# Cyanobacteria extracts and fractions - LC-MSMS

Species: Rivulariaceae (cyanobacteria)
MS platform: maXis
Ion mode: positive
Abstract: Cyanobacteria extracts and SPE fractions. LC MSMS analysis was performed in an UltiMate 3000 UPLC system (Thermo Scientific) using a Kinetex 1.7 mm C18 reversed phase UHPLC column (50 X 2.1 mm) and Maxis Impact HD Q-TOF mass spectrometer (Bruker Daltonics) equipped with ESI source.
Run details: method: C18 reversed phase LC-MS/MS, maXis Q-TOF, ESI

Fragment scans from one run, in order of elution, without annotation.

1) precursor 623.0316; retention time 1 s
<peaks>
331.9448=9.2
393.9633=19.6
413.9711=13.8
415.9659=11.9
455.9827=16.1
475.9889=20.4
477.9854=33.6
540.0042=88.0
558.0153=30.9
623.0327=100.0
</peaks>

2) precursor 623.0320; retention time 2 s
<peaks>
331.9437=9.6
393.9631=18.8
413.9698=11.8
415.9648=10.7
455.9828=15.7
475.9893=20.6
477.9854=32.0
540.0040=88.4
558.0146=27.6
623.0317=100.0
</peaks>

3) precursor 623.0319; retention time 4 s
<peaks>
331.9431=10.4
393.9634=18.9
415.9674=12.1
455.9816=15.2
475.9893=19.2
477.9851=29.9
540.0044=88.6
541.0063=9.8
558.0157=26.0
623.0320=100.0
</peaks>

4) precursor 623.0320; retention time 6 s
<peaks>
331.9427=11.8
393.9624=18.6
413.9698=11.5
415.9653=11.9
455.9827=15.1
475.9898=18.0
477.9847=32.6
540.0037=87.4
558.0156=28.1
623.0316=100.0
</peaks>

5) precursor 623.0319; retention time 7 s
<peaks>
393.9624=16.4
413.9694=11.4
415.9659=10.2
455.9822=15.4
475.9888=17.2
477.9848=31.3
540.0043=79.3
541.0051=9.7
558.0142=26.1
623.0314=100.0
</peaks>

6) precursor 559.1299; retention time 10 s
<peaks>
396.3621=3.8
559.1288=100.0
</peaks>

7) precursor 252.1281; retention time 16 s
<peaks>
84.9276=6.0
98.0649=5.0
104.0762=100.0
105.0748=3.4
132.0737=21.4
160.9882=4.9
179.0007=4.3
193.1141=4.1
227.0139=3.5
252.1254=8.6
</peaks>

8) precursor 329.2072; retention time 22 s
<peaks>
84.0217=12.5
128.0544=27.2
129.0553=2.1
156.0523=100.0
157.0536=9.1
173.0822=7.1
193.1111=2.3
278.1152=2.1
311.1907=1.9
329.2064=29.6
</peaks>

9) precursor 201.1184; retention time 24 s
<peaks>
105.0388=9.8
130.0379=30.0
143.0478=11.2
157.0500=17.9
171.0683=99.0
172.0765=100.0
173.0804=11.2
185.0866=12.7
186.0956=7.3
201.1202=7.7
</peaks>

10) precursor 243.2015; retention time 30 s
<peaks>
84.9256=34.4
95.0534=35.3
113.0673=9.6
114.0732=30.3
162.9480=11.2
180.9645=10.0
183.1628=17.4
184.1479=100.0
226.1761=16.9
243.2006=10.1
</peaks>

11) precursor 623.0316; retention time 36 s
<peaks>
331.9422=10.9
393.9629=20.3
413.9698=11.9
415.9659=11.7
455.9828=16.3
475.9890=17.7
477.9848=32.8
540.0038=88.4
558.0137=29.6
623.0316=100.0
</peaks>

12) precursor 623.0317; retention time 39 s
<peaks>
393.9625=15.5
413.9714=11.0
415.9657=10.4
455.9814=14.5
475.9901=15.2
477.9853=29.1
540.0031=81.4
541.0056=9.3
558.0150=27.8
623.0314=100.0
</peaks>

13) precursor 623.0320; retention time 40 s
<peaks>
393.9628=16.1
413.9693=10.0
415.9659=9.9
455.9833=15.4
475.9893=17.4
477.9857=27.9
540.0043=82.0
541.0059=9.6
558.0146=26.9
623.0319=100.0
</peaks>

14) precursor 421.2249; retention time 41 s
<peaks>
137.8970=5.6
152.9214=16.3
154.9153=5.6
164.9630=4.7
170.9346=10.6
222.0915=100.0
223.0931=10.7
291.9254=5.2
331.2012=10.4
</peaks>

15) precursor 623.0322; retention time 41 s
<peaks>
331.9427=10.7
393.9629=21.0
413.9705=12.6
415.9669=13.0
455.9824=17.8
475.9893=19.7
477.9839=34.2
540.0036=86.4
558.0151=31.8
623.0312=100.0
</peaks>

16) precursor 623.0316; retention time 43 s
<peaks>
393.9636=19.1
413.9720=12.6
415.9665=11.3
455.9832=15.3
475.9893=17.1
477.9856=35.8
540.0038=86.8
541.0065=10.7
558.0141=28.2
623.0323=100.0
</peaks>

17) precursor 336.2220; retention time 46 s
<peaks>
105.0389=45.2
106.0442=3.9
211.9646=12.1
213.9619=5.8
214.1403=4.2
275.8634=3.9
277.8609=11.6
290.8878=5.2
292.8847=14.9
336.2211=100.0
</peaks>

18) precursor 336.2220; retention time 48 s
<peaks>
105.0389=65.6
106.0423=5.2
172.0885=4.3
211.9646=7.3
213.9627=4.3
214.1383=5.7
275.8644=6.7
277.8593=6.6
292.8842=8.9
336.2210=100.0
</peaks>

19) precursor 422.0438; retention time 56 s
<peaks>
365.9963=8.5
390.9982=13.0
391.9942=14.6
392.9998=11.1
393.9919=10.2
406.0078=8.5
407.0194=100.0
408.0191=21.7
409.0181=89.1
410.0178=17.6
</peaks>

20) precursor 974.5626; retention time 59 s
<peaks>
150.0665=23.0
181.1120=8.7
209.1102=31.8
386.2000=100.0
387.2034=20.0
388.2035=5.6
956.5540=89.3
957.5541=55.0
958.5558=21.0
959.5544=5.6
</peaks>

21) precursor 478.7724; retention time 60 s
<peaks>
114.0619=12.7
129.0742=12.5
142.0600=11.7
150.0657=100.0
181.1122=15.4
182.1118=8.6
209.1098=15.5
232.9059=8.8
261.1475=11.6
295.1528=12.0
</peaks>

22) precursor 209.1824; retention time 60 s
<peaks>
69.0079=11.4
84.9245=11.7
124.9727=4.7
139.0963=100.0
142.9863=4.6
153.8660=9.3
158.9847=7.1
162.8964=4.9
209.1817=30.9
</peaks>

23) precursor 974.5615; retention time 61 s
<peaks>
150.0663=16.9
181.1133=11.9
209.1083=31.6
386.1986=92.4
387.2013=22.1
498.1032=7.4
956.5515=100.0
957.5552=54.8
958.5525=17.6
974.5679=7.9
</peaks>

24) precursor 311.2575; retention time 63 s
<peaks>
81.0352=5.3
86.0260=7.7
93.0371=12.1
98.0288=8.0
107.0550=13.3
124.0478=7.8
164.0834=15.1
234.1667=20.2
252.1798=100.0
253.1835=16.4
</peaks>

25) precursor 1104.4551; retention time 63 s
<peaks>
215.0986=20.9
243.0975=71.7
498.0995=83.5
499.1015=18.9
500.0967=87.0
501.1019=19.6
1084.4410=82.3
1085.4376=59.6
1086.4425=100.0
1087.4456=40.1
</peaks>

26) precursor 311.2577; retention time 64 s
<peaks>
79.0194=8.7
86.0256=12.3
93.0369=13.1
107.0553=16.8
124.0472=9.8
149.1069=7.6
164.0835=21.0
234.1685=23.9
252.1796=100.0
253.1829=15.0
</peaks>

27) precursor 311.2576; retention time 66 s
<peaks>
79.0179=8.0
86.0267=15.5
107.0544=18.0
136.9480=14.1
152.9203=19.2
164.0824=20.1
170.9325=9.5
234.1669=13.7
252.1795=100.0
253.1839=14.9
</peaks>

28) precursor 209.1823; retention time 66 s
<peaks>
69.0074=13.3
84.9261=16.1
105.0356=7.4
132.9011=4.6
139.0970=86.3
140.0974=13.0
142.9897=5.4
176.9576=4.6
190.9784=4.6
209.1813=100.0
</peaks>

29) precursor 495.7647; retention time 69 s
<peaks>
114.0606=21.0
129.0747=9.7
142.0601=29.2
150.0660=100.0
151.0695=9.7
215.1008=20.6
243.0974=15.5
261.1432=10.6
295.1560=22.3
298.1618=8.2
</peaks>

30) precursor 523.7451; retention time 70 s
<peaks>
150.0658=100.0
151.0705=15.2
308.1155=34.6
465.2072=27.1
492.7236=24.5
501.7322=29.9
514.7374=47.6
515.2379=33.6
522.2288=14.8
523.7457=83.7
</peaks>

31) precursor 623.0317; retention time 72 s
<peaks>
393.9638=19.9
413.9707=12.5
415.9654=12.1
455.9823=14.9
475.9904=18.6
477.9851=31.6
540.0046=87.0
541.0072=10.3
558.0148=26.7
623.0317=100.0
</peaks>

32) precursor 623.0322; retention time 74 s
<peaks>
331.9435=11.8
393.9632=20.1
413.9698=13.2
415.9650=11.1
455.9826=16.6
475.9896=18.3
477.9857=35.4
540.0039=83.8
558.0153=29.1
623.0321=100.0
</peaks>

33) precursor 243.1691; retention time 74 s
<peaks>
79.0200=6.1
84.9253=28.1
103.0242=8.6
105.0387=100.0
106.0426=10.6
139.0952=8.0
162.9495=5.6
173.0845=28.3
180.9619=8.2
243.1689=57.4
</peaks>

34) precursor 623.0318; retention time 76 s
<peaks>
331.9428=9.3
393.9630=19.1
413.9705=11.6
415.9659=10.4
455.9832=15.8
475.9901=17.7
477.9857=31.0
540.0042=81.1
558.0150=28.5
623.0317=100.0
</peaks>

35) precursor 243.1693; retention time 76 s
<peaks>
84.9260=82.4
103.0228=12.4
105.0386=100.0
106.0428=11.1
130.9728=15.3
139.0949=7.6
162.9495=17.4
173.0842=32.8
180.9624=19.3
243.1686=64.0
</peaks>

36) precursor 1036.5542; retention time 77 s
<peaks>
90.9447=3.7
150.0664=3.3
413.2633=12.8
420.1870=7.7
492.2741=2.8
644.0259=3.5
1018.5374=24.9
1019.5550=13.8
1020.5492=7.6
1036.5559=100.0
</peaks>

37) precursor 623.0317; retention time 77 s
<peaks>
331.9434=10.7
393.9630=18.9
413.9705=11.9
415.9660=11.2
455.9819=17.0
475.9892=17.5
477.9845=34.5
540.0042=90.4
558.0153=26.7
623.0318=100.0
</peaks>

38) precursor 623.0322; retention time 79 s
<peaks>
331.9432=10.8
393.9632=19.9
413.9713=11.5
415.9666=9.7
455.9833=15.5
475.9892=19.8
477.9860=33.0
540.0044=84.7
558.0153=28.1
623.0320=100.0
</peaks>

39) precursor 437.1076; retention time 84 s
<peaks>
242.1372=20.6
278.1169=26.9
284.1630=17.5
301.1898=57.9
302.1891=15.5
320.1402=21.1
337.1683=100.0
338.1739=20.0
339.1658=28.8
437.1093=14.3
</peaks>

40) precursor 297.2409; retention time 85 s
<peaks>
82.0313=4.1
93.0362=3.7
105.0377=3.8
107.0553=9.0
109.0701=4.8
162.9501=7.1
210.1690=7.5
218.9567=6.1
236.9692=10.0
297.2414=100.0
</peaks>

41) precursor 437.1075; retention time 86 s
<peaks>
242.1375=29.9
278.1171=53.6
284.1623=28.1
301.1890=75.1
302.1946=20.2
320.1406=34.4
337.1685=100.0
338.1721=26.3
339.1656=35.8
419.0973=24.7
</peaks>

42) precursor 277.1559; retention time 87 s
<peaks>
79.0197=6.1
84.9247=6.5
103.0229=4.9
105.0388=100.0
106.0428=10.7
173.0862=6.5
201.0240=2.8
212.9259=2.9
230.9377=2.5
277.1577=41.9
</peaks>

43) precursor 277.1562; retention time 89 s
<peaks>
84.9245=4.2
103.0239=13.9
105.0389=100.0
106.0425=10.4
170.9357=2.3
173.0840=8.8
191.0674=2.4
210.9025=2.9
212.9256=2.7
277.1557=57.8
</peaks>

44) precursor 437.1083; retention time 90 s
<peaks>
242.1371=19.6
278.1178=44.0
280.1133=15.8
284.1621=40.7
301.1901=76.8
302.1934=19.2
320.1393=15.5
337.1684=100.0
338.1716=19.9
339.1692=19.6
</peaks>

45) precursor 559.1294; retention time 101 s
<peaks>
73.0296=10.0
101.0285=7.8
290.8479=17.9
292.8486=12.0
428.8487=13.7
429.8411=12.5
430.8511=47.5
432.8437=32.2
433.8519=7.9
559.1305=100.0
</peaks>

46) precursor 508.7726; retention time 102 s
<peaks>
70.0285=25.0
140.0804=46.9
141.0841=9.3
150.0656=100.0
168.0800=27.7
243.0951=16.2
269.1448=10.9
295.1563=9.5
436.2239=11.4
462.2654=10.0
</peaks>

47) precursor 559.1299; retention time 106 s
<peaks>
162.9443=6.0
210.0020=6.2
242.1297=5.0
430.8405=6.2
432.8436=5.3
458.4494=7.4
559.1301=100.0
</peaks>

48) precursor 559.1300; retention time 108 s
<peaks>
140.0408=5.3
188.8967=5.0
242.1305=6.8
323.0993=5.7
328.8832=4.3
441.1749=4.7
559.1292=100.0
</peaks>

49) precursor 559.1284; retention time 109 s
<peaks>
150.0662=4.8
232.9057=7.2
242.1332=12.4
250.9299=5.5
418.8257=5.3
559.1285=100.0
</peaks>

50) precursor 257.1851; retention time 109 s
<peaks>
103.0240=5.7
105.0379=82.1
130.9740=15.7
134.9286=15.6
148.9869=9.3
153.1140=5.7
166.9978=5.7
187.1017=22.5
188.1057=5.9
257.1868=100.0
</peaks>

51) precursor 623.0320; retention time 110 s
<peaks>
331.9440=9.1
393.9635=18.1
413.9699=11.0
415.9658=10.8
455.9822=15.1
475.9890=17.8
477.9841=33.5
540.0035=80.1
558.0143=27.3
623.0322=100.0
</peaks>

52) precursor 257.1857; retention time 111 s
<peaks>
103.0233=8.7
105.0394=98.2
106.0417=6.2
130.9740=19.1
134.9305=14.2
148.9861=6.0
152.9418=8.7
153.1138=10.0
187.1038=34.8
257.1863=100.0
</peaks>

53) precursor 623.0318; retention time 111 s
<peaks>
331.9424=11.0
393.9633=21.9
413.9705=11.0
415.9657=11.7
455.9833=18.5
475.9894=18.6
477.9856=32.1
540.0043=88.7
558.0153=30.0
623.0314=100.0
</peaks>

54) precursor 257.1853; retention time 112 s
<peaks>
105.0389=68.9
106.0416=11.3
130.9745=12.0
134.9300=10.3
134.9498=5.2
148.9887=4.6
153.1156=9.7
176.9863=6.2
187.1006=27.6
257.1861=100.0
</peaks>

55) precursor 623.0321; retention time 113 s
<peaks>
331.9433=10.6
393.9636=19.4
413.9709=10.2
415.9665=11.9
455.9813=17.1
475.9879=17.1
477.9852=33.0
540.0038=84.0
558.0146=28.6
623.0317=100.0
</peaks>

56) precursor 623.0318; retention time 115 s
<peaks>
393.9628=17.3
413.9709=11.3
415.9672=11.9
455.9827=15.9
475.9891=17.4
477.9848=32.1
540.0039=84.1
541.0081=9.1
558.0150=27.6
623.0325=100.0
</peaks>

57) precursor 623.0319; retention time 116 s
<peaks>
393.9632=19.0
413.9704=12.9
415.9662=12.8
455.9822=20.2
475.9903=18.5
477.9847=35.7
540.0039=91.5
541.0045=10.9
558.0153=29.8
623.0319=100.0
</peaks>

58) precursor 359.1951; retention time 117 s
<peaks>
90.9472=8.7
177.0660=100.0
178.0676=16.0
207.0785=5.2
224.9207=6.2
240.8965=5.7
253.1281=10.5
299.1845=5.1
</peaks>

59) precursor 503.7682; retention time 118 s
<peaks>
72.0443=13.1
114.0605=19.7
120.0528=29.2
142.0604=24.2
150.0656=100.0
157.0844=12.6
178.0649=15.5
240.1309=20.2
268.1132=11.6
341.6871=15.1
</peaks>

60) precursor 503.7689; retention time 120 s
<peaks>
112.0565=10.1
120.0525=19.0
142.0593=17.8
150.0666=100.0
151.0696=20.0
268.1146=13.3
341.6863=14.6
342.1893=11.7
430.2373=15.4
433.2280=10.2
</peaks>

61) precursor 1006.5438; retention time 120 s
<peaks>
150.0663=4.2
325.1462=2.4
383.0405=4.7
385.0320=2.7
409.1965=2.5
420.1825=3.1
704.3633=2.0
750.7548=1.9
962.4983=1.9
1006.5427=100.0
</peaks>

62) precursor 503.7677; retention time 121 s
<peaks>
114.0611=22.0
142.0612=14.5
150.0663=100.0
178.0630=8.6
295.1541=11.0
332.6874=9.0
359.6901=8.8
380.2022=11.7
430.2314=16.7
473.2771=8.8
</peaks>

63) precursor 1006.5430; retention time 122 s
<peaks>
328.9545=3.2
383.0393=3.6
385.0354=8.6
420.1805=7.2
644.0027=4.3
661.9058=3.3
962.5190=4.4
1003.2357=3.6
1004.2450=3.1
1006.5443=100.0
</peaks>

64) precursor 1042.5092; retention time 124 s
<peaks>
184.0306=24.6
215.1007=11.8
243.0966=22.8
454.1471=89.3
455.1523=23.7
456.1462=37.5
1024.4999=100.0
1025.5018=59.1
1026.4998=56.2
1027.4899=19.2
</peaks>

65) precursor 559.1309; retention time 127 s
<peaks>
206.9108=6.4
220.9151=5.6
272.9626=4.9
377.3801=5.1
559.1309=100.0
</peaks>

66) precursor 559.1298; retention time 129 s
<peaks>
90.9432=10.3
148.0505=8.7
162.9483=5.7
224.9258=5.0
247.1382=13.3
248.1433=4.9
392.8617=5.3
559.1298=100.0
</peaks>

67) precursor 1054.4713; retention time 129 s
<peaks>
181.1105=21.5
209.1092=54.8
227.9847=16.8
464.1142=68.5
465.1170=21.0
466.1119=62.3
1034.4624=87.0
1035.4633=42.9
1036.4602=100.0
1037.4646=42.9
</peaks>

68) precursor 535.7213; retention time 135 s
<peaks>
114.0614=33.5
129.0737=21.2
142.0602=32.7
215.0994=54.2
227.9845=95.1
229.9817=100.0
230.9852=17.4
243.0988=27.1
308.1494=14.7
355.0602=15.1
</peaks>

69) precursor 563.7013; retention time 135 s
<peaks>
227.9836=31.8
229.9819=57.3
386.0303=29.3
388.0276=29.2
483.1456=24.6
553.6949=35.8
554.1933=25.9
554.6927=41.8
561.1302=23.5
563.7001=100.0
</peaks>

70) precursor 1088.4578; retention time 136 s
<peaks>
215.0990=25.9
243.0961=66.7
498.0987=80.0
499.1019=19.7
500.0971=77.2
501.0997=19.1
1068.4475=100.0
1069.4513=57.8
1070.4470=100.0
1071.4507=53.3
</peaks>

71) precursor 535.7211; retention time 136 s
<peaks>
129.0729=22.7
142.0602=64.5
215.0988=56.7
227.9837=100.0
229.9826=97.9
230.9868=23.1
243.0961=30.4
308.1489=18.6
339.0574=19.8
355.0618=27.6
</peaks>

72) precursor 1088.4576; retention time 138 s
<peaks>
215.1004=26.3
243.0970=63.1
498.0984=77.0
500.0983=73.9
501.0973=22.6
1068.4460=94.1
1069.4513=55.4
1070.4485=100.0
1071.4465=50.4
1072.4564=22.0
</peaks>

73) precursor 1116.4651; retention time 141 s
<peaks>
498.0952=4.0
500.0932=2.6
644.0122=2.5
1071.4410=2.4
1096.4550=14.6
1097.4473=9.6
1098.4552=11.9
1099.4677=5.7
1114.4668=91.7
1116.4661=100.0
</peaks>

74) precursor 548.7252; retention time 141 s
<peaks>
91.0213=27.4
114.0619=14.2
119.0203=100.0
142.0597=19.3
215.0968=17.4
227.9835=39.2
229.9813=29.8
292.8492=16.1
430.8450=15.7
490.8249=25.4
</peaks>

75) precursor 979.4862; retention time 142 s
<peaks>
166.0628=26.5
215.0999=20.8
243.0965=61.4
268.1158=12.4
409.2015=23.0
436.1803=100.0
437.1843=43.5
519.2202=13.8
961.4706=23.8
962.4725=19.2
</peaks>

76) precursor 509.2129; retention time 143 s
<peaks>
166.0629=75.5
318.1227=15.3
324.1135=22.8
354.1280=13.1
428.6651=12.0
441.6647=12.6
442.1638=15.5
450.6688=23.6
500.2049=13.1
509.2114=100.0
</peaks>

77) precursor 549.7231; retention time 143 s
<peaks>
91.0205=19.5
119.0197=100.0
142.0587=12.9
215.0998=14.6
227.9842=38.5
229.9825=49.3
292.8482=16.7
374.7809=13.8
547.9064=30.9
548.1710=37.9
</peaks>

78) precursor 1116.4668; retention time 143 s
<peaks>
238.1080=4.6
335.1669=4.6
465.2651=7.8
644.0105=6.6
1096.4603=17.8
1097.4695=12.1
1098.4535=25.9
1099.4467=12.3
1114.4680=89.5
1116.4641=100.0
</peaks>

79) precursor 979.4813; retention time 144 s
<peaks>
166.0642=24.9
215.0990=22.4
243.0966=44.7
355.1745=10.7
409.1990=22.7
436.1796=100.0
437.1808=27.3
719.3650=13.2
961.4691=15.7
962.4742=12.2
</peaks>

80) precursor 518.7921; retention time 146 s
<peaks>
114.0609=20.5
120.0511=20.8
140.0794=11.0
142.0614=17.9
150.0663=100.0
151.0705=13.5
178.0629=10.5
308.1476=17.2
356.7127=14.0
448.2439=12.3
</peaks>

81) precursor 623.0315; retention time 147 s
<peaks>
331.9419=11.0
393.9628=20.0
413.9710=11.4
415.9669=10.9
455.9822=15.3
475.9904=19.8
477.9843=30.8
540.0037=82.0
558.0157=30.0
623.0316=100.0
</peaks>

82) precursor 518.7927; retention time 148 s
<peaks>
112.0574=11.7
114.0614=25.2
140.0790=20.1
150.0662=100.0
151.0686=26.6
168.0797=11.9
295.1519=10.2
325.1428=15.4
326.1566=18.4
436.7490=10.3
</peaks>

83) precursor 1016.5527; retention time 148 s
<peaks>
140.0799=14.8
150.0649=16.1
168.0786=19.3
243.0968=25.8
334.1638=15.3
420.1853=82.0
421.1873=21.6
998.5427=100.0
999.5471=53.5
1000.5497=18.3
</peaks>

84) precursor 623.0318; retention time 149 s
<peaks>
331.9432=11.0
393.9636=19.4
413.9694=12.5
415.9649=12.3
455.9832=16.5
475.9881=17.5
477.9840=33.8
540.0040=91.8
558.0145=29.1
623.0318=100.0
</peaks>

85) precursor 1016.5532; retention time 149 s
<peaks>
150.0660=25.1
168.0796=31.8
243.0981=18.3
295.1491=14.0
334.1631=20.0
420.1869=100.0
421.1880=28.6
998.5414=94.6
999.5397=68.4
1000.5530=18.9
</peaks>

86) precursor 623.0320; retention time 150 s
<peaks>
331.9433=10.1
393.9628=19.5
413.9707=12.2
415.9657=11.5
455.9827=16.8
475.9888=18.5
477.9850=37.0
540.0045=91.7
558.0153=29.2
623.0327=100.0
</peaks>

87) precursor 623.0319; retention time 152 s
<peaks>
331.9439=8.8
393.9638=14.7
413.9722=8.6
415.9649=10.3
455.9820=15.3
475.9892=17.8
477.9856=28.2
540.0037=77.9
558.0129=25.2
623.0316=100.0
</peaks>

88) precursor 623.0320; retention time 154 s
<peaks>
393.9641=20.5
413.9692=11.0
415.9665=14.0
455.9826=15.3
475.9893=19.6
477.9855=35.2
540.0038=89.7
541.0051=9.7
558.0152=28.3
623.0320=100.0
</peaks>

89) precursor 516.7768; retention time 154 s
<peaks>
70.0288=11.5
112.0576=9.7
120.0528=17.1
140.0812=33.9
150.0658=100.0
168.0813=22.7
178.0643=15.0
269.1343=13.5
295.1494=10.8
354.6956=9.5
</peaks>

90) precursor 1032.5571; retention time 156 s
<peaks>
150.0681=6.0
413.2596=8.7
420.1833=14.2
464.1100=4.2
729.3802=3.6
1015.5410=3.7
1016.4616=5.0
1019.4379=4.2
1030.5337=8.2
1032.5574=100.0
</peaks>

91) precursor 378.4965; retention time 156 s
<peaks>
105.0391=6.8
109.0701=5.6
123.0516=19.2
146.0920=75.0
149.0342=10.7
165.0661=11.7
339.1834=18.9
357.1980=6.0
376.1147=20.9
376.2398=100.0
</peaks>

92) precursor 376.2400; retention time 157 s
<peaks>
87.0102=19.1
91.0222=11.1
97.0319=9.9
109.0333=9.2
123.0502=16.6
146.0918=100.0
149.0344=11.6
158.0737=10.9
165.0683=7.9
376.2382=75.2
</peaks>

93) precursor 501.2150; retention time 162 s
<peaks>
150.0662=100.0
308.1171=48.5
309.1169=14.2
340.1303=17.1
354.1299=10.3
442.6722=10.5
479.2005=10.0
492.2117=17.7
492.7076=17.9
501.2141=93.2
</peaks>

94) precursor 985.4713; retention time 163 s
<peaks>
339.1854=2.2
420.1856=3.7
431.8624=2.4
435.2215=2.4
644.0093=4.5
660.3080=2.6
941.4540=4.3
981.5400=3.7
982.5526=3.7
985.4751=100.0
</peaks>

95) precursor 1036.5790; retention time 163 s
<peaks>
150.0667=34.7
215.0990=11.1
243.0967=41.9
413.2607=11.6
420.1876=98.0
421.1885=27.9
1018.5676=100.0
1019.5710=71.5
1020.5742=22.6
1036.5797=13.2
</peaks>

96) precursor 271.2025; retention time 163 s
<peaks>
79.0186=4.4
103.0219=6.0
105.0391=70.8
106.0417=3.2
167.1298=6.8
170.9339=3.8
201.1179=24.1
202.1253=4.7
241.0797=7.6
271.2023=100.0
</peaks>

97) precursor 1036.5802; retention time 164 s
<peaks>
150.0664=38.9
167.0584=31.9
243.0948=58.6
413.2536=87.8
414.2589=25.4
420.1885=100.0
1017.5418=24.4
1018.5672=90.8
1019.5679=51.6
1020.5737=29.2
</peaks>

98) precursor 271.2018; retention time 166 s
<peaks>
84.9247=4.5
97.0435=8.8
97.9589=5.2
105.0390=56.9
106.0411=7.6
152.9197=12.5
167.1286=8.6
172.9731=5.9
201.1170=27.2
271.2029=100.0
</peaks>

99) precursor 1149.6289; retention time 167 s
<peaks>
150.0670=24.7
215.1003=14.5
215.1237=10.5
243.0972=38.3
420.1856=72.1
421.1872=22.9
1131.6163=100.0
1132.6211=74.5
1133.6262=23.3
1149.6265=18.7
</peaks>

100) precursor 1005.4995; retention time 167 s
<peaks>
166.0639=23.4
168.0805=16.6
215.1005=23.9
243.0963=64.4
417.2031=22.8
435.2182=40.1
436.1833=100.0
437.1815=26.6
987.4921=29.1
988.4929=24.2
</peaks>

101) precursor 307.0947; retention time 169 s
<peaks>
105.0393=59.4
106.0419=10.6
136.9480=11.8
152.9205=16.9
154.9595=8.7
170.9336=5.4
172.9705=6.8
188.9438=7.2
201.1170=7.6
305.1898=100.0
</peaks>

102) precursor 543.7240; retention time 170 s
<peaks>
114.0616=31.8
119.0202=16.6
120.0517=32.9
142.0597=43.5
227.9844=96.7
229.9823=100.0
255.9823=15.7
257.9797=15.5
268.1158=20.8
541.3024=15.3
</peaks>

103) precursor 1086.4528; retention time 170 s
<peaks>
215.0999=2.7
227.9845=3.7
229.9809=5.4
243.0957=2.6
409.2010=3.8
498.0978=4.9
500.0961=7.0
1042.4253=2.3
1084.4539=91.6
1086.4539=100.0
</peaks>

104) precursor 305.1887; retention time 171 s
<peaks>
79.0183=2.6
97.0426=2.4
103.0226=3.9
105.0388=76.3
106.0433=3.6
201.1186=13.6
202.1201=2.0
213.1224=2.3
214.1273=3.7
305.1889=100.0
</peaks>

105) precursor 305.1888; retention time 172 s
<peaks>
103.0231=4.9
105.0387=84.7
106.0412=5.0
107.0523=3.4
130.9744=4.1
201.1160=9.4
202.1195=3.4
241.0807=5.3
242.0856=4.8
305.1886=100.0
</peaks>

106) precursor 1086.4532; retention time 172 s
<peaks>
227.9853=23.3
229.9857=12.9
334.1714=9.3
375.0680=16.8
420.1918=11.7
498.0984=24.1
500.0998=19.7
1069.4486=9.7
1084.4521=86.1
1086.4536=100.0
</peaks>

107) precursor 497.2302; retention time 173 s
<peaks>
140.0807=11.1
150.0667=67.0
168.0795=19.1
274.1303=47.8
275.1335=14.3
350.1489=10.0
475.2143=11.1
488.2245=19.9
488.7262=12.7
497.2285=100.0
</peaks>

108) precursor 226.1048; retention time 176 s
<peaks>
77.0036=8.9
79.0185=12.9
95.0177=6.2
103.0222=21.9
104.0257=3.8
105.0027=76.7
105.0386=100.0
106.0063=3.9
106.0432=9.8
171.1634=6.9
</peaks>

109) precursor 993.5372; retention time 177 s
<peaks>
150.0663=29.3
168.0785=17.6
215.1005=19.4
243.0961=40.8
417.2067=14.3
420.1857=100.0
421.1896=43.7
435.2178=30.5
971.4933=16.5
972.4958=24.7
</peaks>

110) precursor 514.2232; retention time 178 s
<peaks>
150.0664=59.5
168.0787=9.8
308.1156=32.2
353.1407=10.9
376.1452=10.3
455.6835=11.4
492.2077=9.4
505.2173=19.5
505.7165=11.0
514.2221=100.0
</peaks>

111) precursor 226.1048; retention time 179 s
<peaks>
77.0028=9.0
79.0176=6.8
101.0767=8.8
103.0224=11.8
105.0025=79.8
105.0388=100.0
106.0425=9.4
130.1307=13.2
157.1454=10.3
171.1628=17.6
</peaks>

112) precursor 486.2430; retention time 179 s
<peaks>
140.0802=100.0
150.0656=99.6
168.0788=66.9
170.0744=53.4
215.0991=21.5
224.0845=16.3
268.1148=35.6
374.6968=22.3
417.2065=30.3
435.2166=17.3
</peaks>

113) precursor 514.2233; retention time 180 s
<peaks>
140.0820=11.0
150.0661=86.3
151.0683=11.5
308.1152=44.4
309.1165=12.3
353.1425=17.1
376.1456=10.1
492.2111=11.3
505.2137=19.5
514.2225=100.0
</peaks>

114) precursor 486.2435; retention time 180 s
<peaks>
140.0806=100.0
150.0656=97.9
151.0685=24.1
168.0792=88.4
170.0735=66.9
268.1146=50.7
269.1329=17.9
295.1517=26.2
374.6977=20.4
417.2091=43.3
</peaks>

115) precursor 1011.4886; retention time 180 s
<peaks>
243.0974=28.0
308.1486=26.1
311.1526=13.5
326.1609=44.4
436.1801=66.1
437.1840=14.5
439.2498=32.3
850.4389=13.8
991.5207=13.6
1011.4867=100.0
</peaks>

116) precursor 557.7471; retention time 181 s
<peaks>
142.0583=19.6
227.9843=100.0
229.9823=98.1
298.1647=11.9
308.1478=27.9
356.7086=17.9
532.7483=19.7
533.2474=17.8
533.7427=12.2
549.7493=12.1
</peaks>

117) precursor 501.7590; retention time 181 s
<peaks>
150.0667=63.4
198.0477=45.8
199.0866=19.3
274.1292=53.7
338.1637=14.5
487.7583=13.4
490.7366=14.4
499.2468=100.0
499.7472=75.2
500.2480=21.3
</peaks>

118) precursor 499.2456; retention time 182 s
<peaks>
150.0661=54.1
274.1286=43.3
304.1292=8.0
338.1614=8.4
418.6920=12.6
468.2238=7.7
477.2286=7.9
490.2423=12.3
490.7416=8.1
499.2456=100.0
</peaks>
